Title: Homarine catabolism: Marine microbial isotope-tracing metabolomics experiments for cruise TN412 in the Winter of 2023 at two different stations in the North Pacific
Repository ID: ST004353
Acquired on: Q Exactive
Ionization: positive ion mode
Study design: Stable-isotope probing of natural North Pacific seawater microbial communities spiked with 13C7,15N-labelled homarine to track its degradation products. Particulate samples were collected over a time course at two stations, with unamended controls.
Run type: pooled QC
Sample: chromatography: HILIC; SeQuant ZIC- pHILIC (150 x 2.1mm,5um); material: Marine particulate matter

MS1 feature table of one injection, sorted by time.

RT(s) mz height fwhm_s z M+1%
729 216.123 7.2e4 9 - -
729 127.039 3.4e4 15 - -
729 383.218 2.9e4 12 - -
730 60.058 5.2e4 4 - -
731 245.099 9.5e4 10 2 29
731 176.026 3.9e4 33 - -
732 360.150 2.1e5 11 1 13
733 296.046 2.9e5 218 - -
733 133.061 1.1e5 12 - -
733 98.097 7.5e4 168 - -
733 60.058 5.7e4 18 - -
733 179.997 5.0e4 28 - -
733 365.093 5.0e4 13 - -
734 96.089 1.8e5 24 - -
734 73.532 6.5e4 39 - -
734 223.987 5.3e4 37 - -
734 365.106 4.6e4 14 - -
734 502.915 4.4e4 43 - -
734 134.999 3.6e4 65 - -
734 475.935 3.5e4 24 - -
734 280.002 3.5e4 47 - -
734 396.395 2.9e4 6 - -
734 167.034 2.9e4 16 - -
734 150.027 2.9e4 48 - -
735 279.159 3.4e4 8 - -
735 733.853 2.8e4 9 - -
736 91.042 3.0e4 49 - -
737 83.015 3.1e5 218 - -
737 61.040 3.0e5 39 - -
737 73.077 1.9e5 4 - -
737 308.991 5.5e4 53 - -
738 141.001 2.6e5 218 - -
738 102.022 2.3e5 58 - -
738 98.978 4.7e4 36 - -
738 178.123 4.2e4 51 - -
738 159.030 3.9e4 86 - -
738 163.075 3.5e4 10 - -
739 90.056 2.2e5 9 - -
739 113.110 1.0e5 7 - -
739 116.989 7.9e4 16 - -
739 218.139 3.3e4 9 - -
740 266.124 4.1e4 10 - -
740 354.051 2.9e4 15 - -
740 97.077 2.9e5 4 - -
740 137.082 2.5e5 4 - -
740 122.072 2.1e5 4 - -
740 140.082 2.0e5 6 - -
740 123.067 1.7e5 4 - -
740 86.061 1.4e5 131 - -
740 179.093 1.2e5 7 - -
740 136.087 1.1e5 7 - -
740 149.082 1.1e5 4 - -
740 111.092 9.5e4 8 - -
740 151.098 9.5e4 6 - -
740 126.066 9.3e4 6 - -
740 152.082 7.5e4 9 - -
740 154.098 6.5e4 7 - -
740 109.076 6.0e4 4 - -
740 108.056 5.7e4 6 - -
740 153.077 5.6e4 5 - -
740 128.082 4.4e4 18 - -
740 195.088 4.3e4 5 - -
740 200.994 4.3e4 4 - -
740 120.056 3.5e4 5 - -
740 100.051 3.1e4 15 - -
740 127.087 2.9e4 11 - -
740 115.095 2.9e4 62 - -
742 216.006 1.1e5 83 - -
742 627.910 3.2e4 18 - -
743 454.961 4.9e4 37 - -
744 160.013 1.1e5 188 - -
744 87.045 4.8e4 11 - -
744 160.023 3.4e4 59 - -
744 626.910 3.3e4 34 - -
745 148.061 2.8e5 10 1 9
745 102.022 2.2e5 49 - -
745 106.087 7.6e4 148 - -
745 348.071 6.3e4 15 - -
745 628.909 3.9e4 26 - -
745 88.040 3.4e4 14 - -
745 307.957 2.9e4 6 - -
747 712.879 3.9e4 23 - -
747 184.057 3.5e4 58 - -
747 394.007 2.9e4 37 - -
747 350.017 2.9e4 12 - -
748 93.070 9.4e4 178 - -
749 113.110 1.0e5 16 - -
749 221.023 4.1e4 21 - -
749 650.884 3.4e4 10 - -
749 199.181 3.1e4 35 - -
750 163.076 3.9e4 15 - -
750 456.959 3.4e4 34 - -
751 165.071 2.3e5 165 - -
751 227.018 1.3e5 214 - -
751 106.038 2.9e4 8 - -
752 60.065 1.7e5 44 - -
752 146.980 1.2e5 234 - -
752 180.062 8.4e4 13 - -
752 352.980 6.2e4 82 - -
752 238.052 4.8e4 14 - -
752 603.894 3.5e4 54 - -
752 169.046 3.3e4 8 - -
752 353.981 3.0e4 18 - -
753 101.028 3.1e4 14 - -
754 76.040 1.5e5 11 - -
754 101.060 3.0e4 14 - -
755 167.047 8.3e4 40 - -
755 224.037 3.4e4 52 - -
755 319.115 2.9e4 17 - -
756 96.089 1.8e5 123 - -
756 215.088 2.9e4 13 - -
757 118.062 1.1e5 9 - -
757 95.050 7.6e4 8 - -
757 190.071 5.8e4 10 - -
757 193.134 2.9e4 14 - -
758 123.067 3.1e5 5 - -
758 110.072 3.0e5 4 - -
758 84.056 2.7e5 4 - -
758 75.056 2.7e5 238 - -
758 122.072 2.5e5 4 - -
758 95.061 2.2e5 4 - -
758 126.066 1.7e5 7 - -
758 99.056 1.5e5 124 - -
758 125.071 1.3e5 7 - -
758 85.077 1.3e5 4 - -
758 166.098 1.2e5 7 - -
758 138.066 1.2e5 6 - -
758 117.066 1.2e5 4 - -
758 219.099 1.1e5 6 - -
758 156.077 1.1e5 4 - -
758 111.056 1.1e5 6 - -
758 318.112 1.0e5 218 - -
758 111.092 8.4e4 5 - -
758 176.093 8.4e4 5 - -
758 206.103 8.4e4 8 - -
758 109.076 7.3e4 7 - -
758 142.061 7.2e4 11 - -
758 216.063 7.2e4 9 - -
758 100.040 7.0e4 6 - -
758 195.088 6.7e4 8 - -
758 89.072 6.5e4 4 - -
758 87.056 6.2e4 4 - -
758 165.114 6.1e4 4 - -
758 103.087 5.9e4 12 - -
758 129.066 4.8e4 12 - -
758 96.056 4.1e4 26 - -
758 168.078 4.0e4 15 - -
758 120.056 4.0e4 8 - -
758 117.103 3.9e4 24 - -
758 88.051 3.3e4 43 - -
758 126.041 1.3e5 220 - -
758 239.985 8.1e4 61 - -
758 285.145 7.7e4 17 - -
758 270.012 6.0e4 169 - -
758 91.030 5.1e4 31 - -
758 105.045 3.6e4 46 - -
758 280.999 3.0e4 31 - -
759 175.071 1.1e5 8 - -
759 113.110 9.7e4 11 - -
759 285.646 4.7e4 7 - -
759 102.034 3.9e4 43 - -
759 225.043 3.3e4 10 - -
759 144.052 2.8e4 33 - -
761 233.112 4.3e4 24 - -
761 336.326 2.9e4 80 - -
762 101.028 3.1e4 11 - -
763 95.050 7.9e4 7 - -
764 292.063 1.0e5 11 - -
764 150.027 3.1e4 28 - -
765 151.071 1.2e5 10 - -
765 233.039 3.9e4 9 - -
765 217.070 3.4e4 8 - -
765 134.063 3.2e4 9 - -
765 171.077 2.9e4 9 - -
766 211.057 2.6e5 8 1 8
766 136.064 1.7e5 6 - -
766 125.045 1.7e5 217 - -
766 153.071 1.5e5 9 - -
766 252.083 1.2e5 10 - -
766 152.074 1.1e5 8 - -
766 152.068 1.0e5 10 - -
766 229.067 5.4e4 9 - -
766 133.060 3.9e4 8 - -
766 142.086 3.4e4 53 - -
766 327.038 3.2e4 10 - -
766 111.805 2.9e4 80 - -
766 163.076 2.9e4 34 - -
766 291.029 2.9e4 8 - -
767 102.055 2.7e5 10 - -
767 89.055 1.9e5 9 - -
767 85.042 1.3e5 7 - -
767 88.058 1.1e5 10 - -
767 131.047 1.1e5 9 - -
767 135.067 1.0e5 11 - -
767 60.058 7.0e4 6 - -
767 165.051 6.3e4 14 - -
767 102.034 3.6e4 16 - -
767 135.061 3.4e4 9 - -
768 159.077 1.9e5 10 - -
768 350.053 3.7e4 8 - -
768 134.057 3.5e4 7 - -
769 176.103 2.5e5 9 - -
769 236.113 5.3e4 15 - -
769 357.027 4.2e4 11 - -
769 107.066 3.7e4 8 - -
769 336.053 3.6e4 9 - -
769 294.060 3.1e4 8 - -
770 259.031 9.2e4 8 - -
770 113.110 9.1e4 7 - -
771 95.050 7.6e4 8 - -
771 96.081 6.1e4 38 - -
771 400.244 3.5e4 48 - -
771 94.546 1.6e5 18 - -
771 226.021 1.2e5 213 - -
771 140.107 3.5e4 26 - -
771 280.999 3.3e4 8 - -
772 112.087 1.1e5 6 3 24
772 151.097 4.8e4 9 - -
772 96.045 3.3e4 45 - -
773 107.086 3.0e4 29 - -
773 196.961 2.8e4 46 - -
774 86.097 1.9e5 48 - -
774 112.051 3.0e4 15 - -
776 88.076 2.3e5 25 - -
777 184.073 2.2e5 13 1 11
777 137.082 7.1e4 8 - -
777 336.096 6.5e4 10 - -
777 114.559 5.6e4 8 - -
777 353.981 3.1e4 12 - -
777 126.035 2.8e4 46 - -
778 113.110 9.0e4 19 - -
778 162.076 7.7e4 11 - -
778 144.066 4.1e4 6 - -
778 329.964 3.6e4 14 - -
779 360.150 4.8e4 16 - -
779 101.028 3.2e4 30 - -
780 143.055 3.8e4 109 - -
780 193.134 2.9e4 34 - -
781 95.050 7.6e4 14 - -
782 134.045 1.9e5 10 - -
782 88.040 3.6e4 12 - -
782 543.942 3.5e4 30 - -
783 197.041 4.1e4 12 - -
783 733.853 3.2e4 21 - -
784 394.007 2.9e4 24 - -
786 243.017 4.5e4 64 - -
786 712.879 3.5e4 16 - -
786 455.962 3.0e4 48 - -
787 94.546 1.7e5 17 - -
788 144.982 2.5e5 301 - -
788 60.065 1.7e5 53 - -
788 112.051 3.9e4 8 - -
788 480.940 3.6e4 42 - -
788 732.856 2.8e4 23 - -
789 314.002 1.0e5 214 - -
789 168.029 3.4e4 17 - -
789 124.004 3.1e4 59 - -
790 72.081 1.0e5 115 - -
790 627.911 3.1e4 40 - -
791 241.019 2.2e5 214 - -
791 198.996 3.4e4 31 - -
791 650.885 3.3e4 28 - -
791 290.269 3.2e4 166 - -
792 314.998 9.3e4 211 - -
792 109.102 3.4e4 47 - -
792 222.112 3.1e4 6 - -
793 112.062 6.2e4 18 - -
793 165.064 5.3e4 71 - -
793 275.135 4.1e4 6 - -
793 96.056 3.6e4 36 - -
794 197.009 1.5e5 164 - -
794 60.058 5.5e4 35 - -
794 648.885 4.5e4 26 - -
794 416.978 4.3e4 11 - -
794 280.003 3.5e4 40 - -
795 113.110 9.9e4 13 - -
795 167.047 7.8e4 37 - -
796 184.057 3.0e4 16 - -
797 72.081 9.4e4 55 - -
797 73.533 6.5e4 66 - -
797 353.936 5.5e4 118 - -
797 61.040 2.7e5 18 - -
797 76.076 6.1e4 17 - -
798 604.896 3.2e4 41 - -
799 88.076 2.4e5 123 - -
799 220.133 5.1e4 117 - -
799 96.045 3.9e4 57 - -
799 98.985 3.5e4 18 - -
799 158.154 3.3e4 57 - -
800 61.040 3.0e5 5 - -
800 102.022 2.4e5 89 - -
800 91.055 1.3e5 336 - -
800 233.113 4.9e4 15 - -
800 91.042 3.8e4 15 - -
801 284.295 5.8e4 67 - -
801 77.039 3.9e4 18 - -
801 99.041 2.9e4 175 - -
802 194.118 7.6e4 69 - -
802 101.028 3.7e4 19 - -
802 173.993 3.4e4 50 - -
802 319.115 3.3e4 32 - -
802 263.037 3.1e4 7 - -
802 255.986 2.9e4 7 - -
802 245.096 2.9e4 20 - -
803 94.546 1.8e5 15 - -
803 650.885 4.5e4 5 - -
803 502.915 4.3e4 114 - -
804 102.092 1.4e5 121 - -
804 201.039 9.5e4 172 - -
805 223.057 4.2e4 9 - -
807 139.123 3.1e4 140 - -
808 225.207 6.1e4 95 - -
808 628.909 3.2e4 53 - -
809 142.086 3.2e4 36 - -
811 398.968 3.5e4 85 - -
811 109.102 3.1e4 23 - -
813 163.076 3.2e4 32 - -
814 269.011 2.3e5 214 - -
814 95.044 2.0e5 212 - -
814 626.910 3.9e4 21 - -
814 732.855 3.0e4 8 - -
815 279.001 6.8e4 79 - -
815 185.026 4.9e4 102 - -
816 73.077 2.4e5 4 - -
816 112.087 1.1e5 4 - -
816 101.071 9.0e4 4 - -
816 97.077 8.0e4 6 - -
816 96.081 6.0e4 44 - -
816 95.546 4.5e4 8 - -
816 176.026 4.4e4 20 - -
816 101.028 4.3e4 9 - -
816 69.045 4.1e4 6 - -
816 114.067 3.2e4 5 - -
816 138.066 2.9e4 7 - -
818 113.110 1.1e5 96 - -
822 122.007 1.8e5 214 - -
823 151.035 8.6e4 104 - -
824 166.071 8.6e4 39 - -
824 60.058 5.2e4 19 - -
825 437.997 7.8e4 135 - -
825 96.081 6.0e4 20 - -
825 180.045 5.0e4 23 - -
825 135.029 3.1e4 6 - -
825 102.128 3.1e4 26 - -
826 152.055 7.4e4 11 - -
826 129.077 2.9e4 68 - -
827 138.027 6.0e4 11 - -
827 543.942 3.9e4 63 - -
828 271.008 6.9e4 175 - -
828 87.056 3.6e4 20 - -
828 214.971 3.4e4 40 - -
828 627.911 3.2e4 7 - -
829 95.050 1.0e5 49 - -
829 439.995 4.7e4 7 - -
829 101.028 3.8e4 16 - -
829 112.051 3.3e4 7 - -
832 102.034 4.4e4 10 - -
833 98.072 2.2e5 20 - -
833 313.176 3.1e4 27 - -
834 313.144 3.8e4 155 - -
834 168.044 1.1e5 201 - -
834 731.853 3.1e4 20 - -
836 650.884 3.3e4 45 - -
837 190.957 4.8e4 26 - -
837 142.048 3.1e4 19 - -
837 310.988 3.0e4 21 - -
837 627.911 2.9e4 18 - -
837 124.004 2.8e4 25 - -
838 523.896 3.5e4 99 - -
838 182.024 3.2e4 16 - -
838 628.909 3.1e4 24 - -
838 234.185 3.1e4 221 - -
838 104.107 3.1e4 26 - -
839 101.028 3.7e4 11 - -
840 60.058 4.9e4 19 - -
841 231.983 7.0e4 118 - -
841 131.118 3.6e4 177 - -
841 368.098 3.3e4 50 - -
841 120.033 3.2e4 76 - -
842 91.042 3.5e4 7 - -
843 112.051 3.4e4 43 - -
844 73.532 6.0e4 54 - -
844 732.854 3.5e4 12 - -
845 126.035 3.1e4 65 - -
846 199.169 3.3e4 43 - -
846 142.086 3.1e4 57 - -
846 198.008 3.0e4 101 - -
847 101.071 1.5e5 4 - -
847 112.087 1.2e5 5 - -
847 87.092 1.1e5 5 - -
847 97.077 1.1e5 4 - -
847 60.045 1.1e5 92 - -
847 137.082 7.8e4 6 - -
847 140.082 7.5e4 4 - -
847 116.989 6.6e4 16 - -
847 85.077 5.7e4 6 - -
847 111.092 5.6e4 6 - -
847 76.076 5.6e4 8 - -
847 274.274 5.1e4 33 - -
847 126.066 5.1e4 5 - -
